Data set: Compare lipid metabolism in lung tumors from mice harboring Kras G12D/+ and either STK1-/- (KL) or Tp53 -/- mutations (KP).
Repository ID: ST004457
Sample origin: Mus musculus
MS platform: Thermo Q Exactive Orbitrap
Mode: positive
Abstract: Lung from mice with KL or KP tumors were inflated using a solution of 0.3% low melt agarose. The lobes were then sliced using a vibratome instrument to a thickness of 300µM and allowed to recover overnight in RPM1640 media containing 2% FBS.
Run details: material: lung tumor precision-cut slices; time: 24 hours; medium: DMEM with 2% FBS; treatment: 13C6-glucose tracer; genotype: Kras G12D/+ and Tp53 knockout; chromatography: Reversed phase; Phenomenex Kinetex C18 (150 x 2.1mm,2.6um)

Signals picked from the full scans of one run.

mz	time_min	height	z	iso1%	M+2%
258.110	1.54	1.8e8	1	9	1
261.120	1.54	8.2e7	1	5	1
280.092	1.76	1.3e8	1	9	1
283.102	1.76	5.6e7	1	5	1
296.066	1.77	9.9e7	1	9	7
299.076	1.77	4.1e7	1	5	7
433.005	1.78	1.4e7	-	-	-
515.008	1.79	9.8e6	-	-	-
268.998	1.80	4.2e7	-	-	-
537.195	1.83	1.5e7	-	-	-
540.205	1.83	1.3e7	1	13	4
362.095	1.84	1.0e7	1	10	-
284.972	1.92	1.8e7	-	-	-
450.151	4.33	1.6e7	1	22	3
464.167	4.58	2.2e7	1	23	3
378.212	5.06	1.2e7	1	19	-
365.277	5.61	1.4e7	1	21	3
343.296	5.66	1.8e8	1	21	2
301.285	5.85	3.0e7	1	19	1
275.258	5.92	9.7e6	1	17	1
468.389	5.94	9.4e6	1	25	4
319.284	5.95	1.4e7	1	21	2
460.294	5.95	1.4e7	1	23	4
336.311	5.95	1.4e7	1	19	2
380.337	5.95	1.1e7	1	20	2
424.363	5.95	1.1e7	1	23	3
416.268	5.95	9.3e6	1	18	4
399.250	6.21	3.3e7	1	20	2
267.172	6.22	2.0e7	1	14	1
372.311	6.26	1.8e7	1	24	4
468.308	6.29	1.4e7	1	25	8
596.356	6.32	2.1e7	1	32	6
610.371	6.36	2.8e7	1	33	7
371.327	6.37	1.1e8	1	23	3
268.263	6.37	1.1e7	1	19	1
468.309	6.46	4.3e7	1	25	8
471.318	6.46	1.3e7	1	31	14
638.403	6.51	2.5e7	1	33	7
398.326	6.54	1.2e7	1	26	3
332.331	6.62	1.0e7	1	23	3
329.316	6.66	1.8e7	1	21	2
494.324	6.73	4.0e7	1	27	5
497.334	6.73	1.1e7	1	22	4
666.434	6.74	9.2e7	1	36	9
669.443	6.74	1.2e7	1	29	7
688.416	6.75	1.9e7	1	37	8
424.342	6.82	2.0e7	1	27	4
520.340	6.83	2.6e7	1	30	7
523.350	6.83	1.8e7	1	26	5
544.340	6.85	1.8e7	1	30	6
547.350	6.85	9.2e6	1	27	4
487.356	6.87	1.9e7	1	26	4
502.293	6.95	1.1e7	1	28	4
520.340	7.01	5.9e7	1	29	7
523.350	7.01	3.6e7	1	26	4
568.340	7.01	2.0e7	1	34	6
544.340	7.02	5.0e7	1	29	7
547.349	7.02	1.8e7	1	26	4
526.292	7.10	1.7e7	1	32	6
478.293	7.10	1.3e7	1	26	4
400.342	7.11	1.8e8	1	25	4
502.292	7.11	4.0e7	1	28	4
496.340	7.12	1.3e8	1	27	6
499.349	7.12	4.3e7	1	24	5
518.322	7.12	1.1e7	1	26	-
399.358	7.25	9.1e6	1	25	3
583.324	7.27	1.1e7	1	29	8
526.313	7.31	1.3e7	1	26	7
496.340	7.33	4.6e8	1	27	6
499.349	7.33	1.3e8	1	24	5
518.321	7.37	3.0e7	1	25	5
426.358	7.38	4.5e7	1	27	4
522.355	7.38	1.5e7	1	27	6
454.293	7.43	3.0e7	1	24	4
457.303	7.43	9.7e6	1	21	3
522.356	7.58	5.1e7	1	30	7
525.365	7.58	2.5e7	1	25	6
638.439	7.59	2.4e7	1	35	7
480.309	7.67	2.9e7	1	26	4
650.439	7.68	2.4e7	1	36	7
420.332	7.69	3.6e7	1	25	3
502.327	7.79	1.0e7	1	28	3
480.345	7.80	5.0e7	1	27	-
515.387	7.81	3.5e7	1	27	4
482.360	7.82	3.4e7	1	26	4
438.298	7.91	7.3e7	1	24	2
473.340	7.91	9.8e6	1	24	4
440.312	7.92	1.2e7	1	24	3
524.371	8.08	2.4e7	1	29	7
637.306	8.12	1.1e8	1	36	8
654.332	8.12	9.1e7	1	38	8
659.286	8.12	1.1e7	1	35	7
524.372	8.31	1.4e8	1	30	8
527.381	8.31	4.4e7	1	27	10
546.353	8.31	2.7e7	1	29	8
518.370	8.42	1.2e7	1	30	5
543.418	8.79	1.7e7	1	31	6
771.646	9.23	2.4e7	1	49	14
933.570	9.66	1.3e7	1	57	18
622.444	9.69	1.7e7	1	35	7
941.575	9.89	2.1e7	1	57	-
917.576	9.92	4.6e7	1	55	-
746.532	9.94	9.3e6	1	43	-
919.587	9.99	9.7e6	1	51	14
985.602	10.23	1.0e7	1	61	21
961.602	10.26	2.5e7	1	57	19
937.602	10.26	1.0e7	1	57	18
895.591	10.29	1.4e7	1	50	14
675.676	10.30	2.3e8	1	49	12
752.507	10.37	1.0e7	1	42	-
772.548	10.37	9.8e6	1	43	9
748.548	10.49	1.9e7	1	43	11
945.607	10.49	9.6e6	1	60	-
523.472	10.54	1.0e7	1	35	8
939.618	10.60	1.1e7	1	55	19
738.574	10.62	1.1e7	1	39	11
788.543	10.64	9.4e6	1	43	8
552.497	10.68	1.3e7	1	33	9
549.487	10.69	3.5e7	1	42	9
738.527	10.69	1.0e7	1	45	10
623.503	10.72	5.6e7	1	46	11
900.559	10.72	4.3e7	1	51	16
883.532	10.72	2.7e7	1	52	15
626.513	10.72	2.3e7	1	41	8
903.569	10.72	1.7e7	1	47	-
886.542	10.72	1.1e7	1	50	13
971.586	10.73	1.5e7	1	61	22
974.596	10.73	1.2e7	1	47	16
920.770	10.73	1.1e7	1	61	23
923.780	10.74	1.5e7	-	-	-
852.559	10.74	2.9e7	1	46	14
835.533	10.74	2.9e7	1	48	14
855.569	10.74	1.1e7	1	46	13
838.542	10.74	1.1e7	1	37	13
599.503	10.75	9.8e7	1	44	11
876.559	10.75	5.5e7	1	50	-
602.513	10.75	5.2e7	1	38	8
859.532	10.75	4.3e7	1	48	16
947.586	10.75	3.5e7	1	53	18
879.569	10.75	2.8e7	1	43	-
862.542	10.75	2.2e7	1	43	-
950.596	10.75	1.2e7	1	50	16
705.516	10.75	1.2e7	1	41	19
923.586	10.77	2.0e7	1	56	16
848.752	10.79	2.0e7	1	32	11
812.543	10.82	1.7e7	1	44	12
717.554	10.83	1.7e7	1	39	8
575.503	10.85	1.2e8	1	42	10
578.513	10.85	4.9e7	1	35	8
753.537	10.85	1.2e7	1	40	8
764.543	10.86	4.8e7	1	42	11
747.517	10.86	2.8e7	1	43	12
770.563	10.86	2.0e7	1	40	10
788.543	10.86	1.3e7	1	45	13
888.559	10.86	1.2e7	1	47	17
628.529	10.87	2.5e7	1	39	13
902.575	10.87	2.1e7	1	50	17
905.585	10.87	1.6e7	1	49	-
885.549	10.87	1.3e7	1	50	20
973.602	10.87	1.2e7	1	52	19
608.465	10.87	1.2e7	1	36	12
625.519	10.88	3.0e7	1	38	11
847.748	10.92	3.4e7	-	-	-
844.738	10.92	2.8e7	1	62	24
1227.757	10.92	1.4e7	1	73	28
971.780	10.93	2.7e7	1	61	24
968.770	10.93	2.1e7	1	68	32
675.543	10.94	3.4e7	1	40	10
878.575	10.94	1.2e7	-	-	-
568.534	10.94	9.4e6	1	43	8
955.591	10.95	5.0e7	1	59	-
601.519	10.95	4.2e7	1	41	10
604.529	10.95	2.0e7	1	36	13
790.558	10.95	1.2e7	1	45	-
861.548	10.95	1.1e7	-	-	-
931.592	10.99	1.1e8	1	53	-
873.586	10.99	9.9e6	1	53	18
674.320	10.99	9.0e6	1	35	9
783.547	11.00	2.2e7	1	33	10
780.538	11.01	2.2e8	1	45	12
907.591	11.01	1.1e7	1	53	-
609.524	11.01	1.1e7	1	40	9
869.553	11.01	1.1e7	1	49	17
687.536	11.01	3.5e7	-	-	-
697.570	11.01	1.7e7	1	68	103
678.507	11.02	1.5e8	1	39	20
681.516	11.02	9.7e7	1	50	33
689.543	11.02	3.8e7	1	63	86
686.533	11.02	2.8e7	-	-	-
688.540	11.02	2.7e7	-	-	-
693.556	11.02	2.7e7	1	51	70
684.526	11.02	2.5e7	-	-	-
701.583	11.02	1.5e7	1	43	69
855.653	11.02	1.1e7	1	57	17
685.530	11.03	3.2e7	-	-	-
585.524	11.03	1.6e7	1	37	9
845.553	11.03	1.3e7	1	58	14
933.603	11.04	1.9e7	1	55	18
740.543	11.07	1.6e7	1	43	11
723.516	11.07	9.1e6	1	39	11
551.503	11.08	6.6e7	1	40	9
554.513	11.08	4.3e7	1	33	7
957.607	11.08	1.8e7	1	53	-
746.563	11.08	1.0e7	1	32	13
854.575	11.08	1.2e7	1	53	15
925.602	11.08	1.2e7	1	51	17
837.548	11.09	1.3e7	1	46	17
701.559	11.10	2.9e8	1	43	10
710.615	11.11	7.2e7	1	41	9
580.529	11.16	7.1e7	1	38	16
755.553	11.16	1.4e7	1	36	-
577.519	11.17	1.6e8	1	41	10
766.559	11.17	5.3e7	1	46	11
749.532	11.17	2.9e7	1	44	11
772.579	11.17	2.4e7	1	38	-
705.525	11.19	8.7e7	-	-	-
715.559	11.19	1.8e7	1	72	82
712.549	11.19	1.6e7	-	-	-
651.534	11.21	3.2e7	1	47	15
999.618	11.21	1.6e7	1	59	23
911.564	11.21	1.6e7	1	47	20
762.528	11.21	1.5e7	1	44	13
654.544	11.21	1.1e7	1	43	15
931.601	11.21	9.4e6	1	45	-
704.522	11.22	2.2e8	-	-	-
707.532	11.22	9.6e7	1	45	20
706.528	11.22	3.0e7	-	-	-
928.591	11.22	2.8e7	1	54	18
710.542	11.22	1.6e7	-	-	-
713.552	11.22	1.6e7	-	-	-
714.555	11.22	1.5e7	-	-	-
711.545	11.22	1.4e7	-	-	-
809.564	11.22	1.7e7	1	45	12
627.535	11.24	2.8e8	1	44	13
904.591	11.24	1.5e8	1	54	19
887.564	11.24	1.2e8	1	51	18
630.544	11.24	8.9e7	1	40	15
603.535	11.24	7.0e7	1	41	11
806.554	11.24	5.9e7	1	44	-
907.600	11.24	5.1e7	1	46	-
975.618	11.24	4.6e7	1	58	18
890.574	11.24	3.7e7	1	47	20
606.544	11.24	3.2e7	1	35	-
880.591	11.24	2.2e7	1	54	18
863.564	11.24	1.9e7	1	53	19
951.618	11.24	1.9e7	1	55	21
866.574	11.24	9.9e6	1	40	-
883.601	11.24	9.8e6	1	44	22
689.559	11.25	6.5e7	1	40	9
728.522	11.27	5.0e7	1	46	-
719.570	11.28	1.8e8	1	43	10
693.600	11.28	1.2e7	1	40	9
898.767	11.28	1.9e7	-	-	-
900.801	11.28	1.5e7	1	67	-
778.538	11.29	3.0e7	1	47	-
782.551	11.30	1.0e7	-	-	-
836.543	11.31	6.9e7	1	56	-
909.607	11.31	2.8e7	1	58	-
839.553	11.31	1.1e7	1	41	21
692.522	11.32	3.7e7	1	38	15
695.532	11.32	2.1e7	1	44	22
792.574	11.34	1.1e7	1	42	13
754.538	11.35	7.1e7	1	45	17
788.543	11.35	6.8e7	1	48	14
757.548	11.35	6.3e7	1	47	-
812.543	11.35	1.2e8	1	51	15
735.554	11.35	4.1e7	1	40	48
739.568	11.35	2.3e7	-	-	-
741.574	11.36	2.2e7	1	59	86
733.548	11.38	2.2e8	1	42	-
740.571	11.38	1.3e7	-	-	-
730.538	11.39	2.9e8	1	44	14
745.587	11.39	1.3e7	1	33	-
664.527	11.39	1.0e7	1	34	13
982.567	11.40	1.2e7	1	57	19
596.566	11.42	1.3e7	1	40	11
894.754	11.43	3.5e7	1	64	-
899.780	11.43	2.4e7	1	44	13
632.560	11.43	1.6e7	1	41	23
808.569	11.44	6.8e7	-	-	-
629.550	11.44	4.7e7	1	39	14
897.765	11.44	4.1e7	-	-	-
804.554	11.44	4.0e7	1	49	-
896.770	11.44	3.6e7	-	-	-
906.606	11.44	2.8e7	-	-	-
889.580	11.44	2.0e7	-	-	-
811.579	11.44	1.7e7	1	41	15
807.564	11.45	2.4e7	-	-	-
959.623	11.45	1.6e7	1	59	-
783.563	11.47	6.7e7	1	47	12
723.569	11.47	4.0e7	1	42	9
718.537	11.47	3.8e7	1	41	12
721.548	11.47	1.7e7	1	38	-
780.553	11.48	7.7e7	1	46	15
838.559	11.48	1.7e7	-	-	-
759.563	11.49	1.6e8	1	42	10
756.553	11.49	1.4e8	1	47	16
713.607	11.51	1.4e7	1	42	94
1459.121	11.51	1.0e7	1	97	49
738.506	11.51	9.1e6	1	46	15
703.575	11.52	2.2e9	1	44	11
1406.142	11.52	6.1e7	1	85	43
1462.131	11.52	1.3e7	1	80	39
725.556	11.53	1.4e7	1	48	13
711.600	11.53	1.1e7	1	47	-
854.569	11.54	1.3e7	1	56	23
814.559	11.56	1.7e7	1	51	-
1409.106	11.56	3.1e7	1	88	42
1412.070	11.59	5.6e7	1	75	49
1415.079	11.59	4.9e7	1	82	51
706.538	11.60	1.3e9	1	43	14
709.548	11.60	4.8e8	1	48	23
719.581	11.60	1.2e8	1	53	73
717.574	11.60	1.2e8	-	-	-
715.567	11.60	1.2e8	-	-	-
716.571	11.60	1.0e8	-	-	-
718.577	11.60	9.6e7	-	-	-
714.564	11.60	9.5e7	-	-	-
713.561	11.60	9.1e7	-	-	-
712.557	11.60	8.6e7	-	-	-
723.594	11.60	6.5e7	1	51	70
727.608	11.60	5.1e7	1	62	103
731.621	11.60	4.7e7	1	39	64
830.569	11.60	3.9e7	1	46	18
833.579	11.60	2.0e7	1	57	-
735.635	11.60	1.5e7	1	24	33
605.550	11.64	2.3e7	1	43	14
747.563	11.64	1.9e7	1	41	11
806.569	11.65	6.4e7	1	52	-
809.579	11.65	6.2e7	1	47	-
744.553	11.65	2.3e7	1	43	14
790.559	11.66	3.0e8	1	48	15
785.579	11.67	1.5e8	1	42	11
782.569	11.67	1.2e8	1	48	17
729.591	11.67	2.9e7	1	42	12
738.646	11.67	2.4e7	1	47	12
696.496	11.68	1.1e7	1	48	-
525.537	11.69	1.6e7	1	39	6
543.548	11.69	1.2e7	1	31	7
1438.085	11.69	1.4e7	1	84	49
1441.095	11.69	1.3e7	1	65	39
518.493	11.69	9.3e6	1	37	8
1467.110	11.73	9.3e7	1	79	41
754.535	11.73	1.2e7	1	43	-
751.616	11.73	1.2e7	1	56	62
755.630	11.73	1.1e7	1	51	86
1464.100	11.74	1.3e8	1	94	45
745.596	11.74	6.5e7	-	-	-
743.589	11.74	5.3e7	-	-	-
747.603	11.74	5.2e7	1	47	57
739.576	11.74	2.6e7	-	-	-
744.593	11.75	4.9e7	-	-	-
732.554	11.76	2.5e9	1	45	13
735.563	11.76	7.1e8	1	41	11
705.590	11.76	2.6e8	1	43	10
742.586	11.76	4.8e7	-	-	-
746.600	11.76	4.1e7	-	-	-
741.583	11.76	3.8e7	-	-	-
740.579	11.76	3.5e7	-	-	-
823.748	11.78	9.5e7	1	54	21
820.738	11.78	6.9e7	1	59	20
690.506	11.78	2.9e7	1	43	11
897.764	11.78	2.6e7	-	-	-
840.574	11.78	1.4e7	-	-	-
717.590	11.80	2.3e7	1	45	9
766.574	11.80	1.2e7	1	44	13
1538.116	11.81	2.9e7	1	102	-
806.569	11.82	7.5e8	1	51	16
809.579	11.82	3.4e8	1	45	12
815.599	11.82	9.6e6	-	-	-
816.602	11.82	9.0e6	-	-	-
819.612	11.83	1.5e7	1	56	79
817.605	11.83	1.2e7	1	77	-
1612.132	11.83	1.1e7	1	89	59
764.558	11.83	1.0e7	1	42	-
1514.115	11.83	1.1e7	1	108	-
1591.142	11.84	2.0e7	1	73	45
1588.131	11.84	1.5e7	1	103	60
1490.116	11.84	1.2e7	1	85	55
720.554	11.85	1.1e8	1	41	13
764.522	11.85	5.9e7	1	45	13
723.564	11.85	4.2e7	1	40	12
1493.126	11.85	1.1e7	1	98	51
782.569	11.86	8.2e8	1	50	-
785.579	11.86	5.0e8	1	44	12
1567.141	11.86	4.2e7	1	94	42
767.532	11.86	4.0e7	1	41	11
1564.131	11.86	3.4e7	1	93	60
793.605	11.86	1.8e7	1	80	99
797.619	11.86	1.6e7	1	50	55
791.598	11.86	1.3e7	-	-	-
790.595	11.86	9.8e6	-	-	-
792.602	11.88	1.6e7	-	-	-
1543.141	11.89	7.3e7	1	87	49
1540.131	11.89	5.4e7	1	94	54
690.543	11.89	4.1e7	1	41	9
758.570	11.90	1.3e9	1	47	15
761.579	11.90	9.1e8	1	43	12
771.612	11.90	4.0e7	1	57	91
1519.141	11.90	8.5e7	1	84	42
